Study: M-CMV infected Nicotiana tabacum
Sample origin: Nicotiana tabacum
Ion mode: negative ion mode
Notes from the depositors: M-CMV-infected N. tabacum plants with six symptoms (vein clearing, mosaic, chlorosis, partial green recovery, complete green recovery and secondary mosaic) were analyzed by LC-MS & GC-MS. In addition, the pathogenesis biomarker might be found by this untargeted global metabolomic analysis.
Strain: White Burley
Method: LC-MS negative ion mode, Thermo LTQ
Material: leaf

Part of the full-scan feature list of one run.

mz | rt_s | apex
206.2 | 125 | 1.0e3
224.1 | 125 | 3.0e3
156.2 | 125 | 1.2e3
403.2 | 125 | 1.2e3
487.3 | 125 | 8.4e2
375.2 | 125 | 8.1e2
411.1 | 126 | 2.5e3
353.2 | 126 | 2.3e3
624.2 | 126 | 1.3e3
352.2 | 126 | 1.2e3
316.2 | 127 | 1.0e3
182.0 | 127 | 3.4e3
339.2 | 127 | 2.2e3
289.2 | 127 | 1.9e3
387.2 | 127 | 1.2e3
299.1 | 127 | 7.5e2
337.2 | 128 | 4.7e3
688.2 | 128 | 2.1e3
315.2 | 128 | 1.8e3
268.1 | 128 | 8.6e2
592.2 | 128 | 1.9e3
263.2 | 128 | 1.3e3
267.2 | 128 | 8.9e2
837.1 | 128 | 7.8e2
192.2 | 129 | 1.8e3
491.1 | 129 | 1.5e3
313.3 | 129 | 8.6e2
358.3 | 129 | 7.8e2
529.3 | 130 | 5.0e3
532.4 | 130 | 2.1e3
307.2 | 130 | 2.0e3
188.1 | 130 | 1.9e3
647.7 | 130 | 1.8e3
231.1 | 130 | 1.8e3
160.3 | 130 | 1.6e3
265.8 | 130 | 1.3e3
272.3 | 130 | 1.2e3
414.2 | 130 | 1.1e3
373.3 | 130 | 8.6e2
490.5 | 130 | 8.2e2
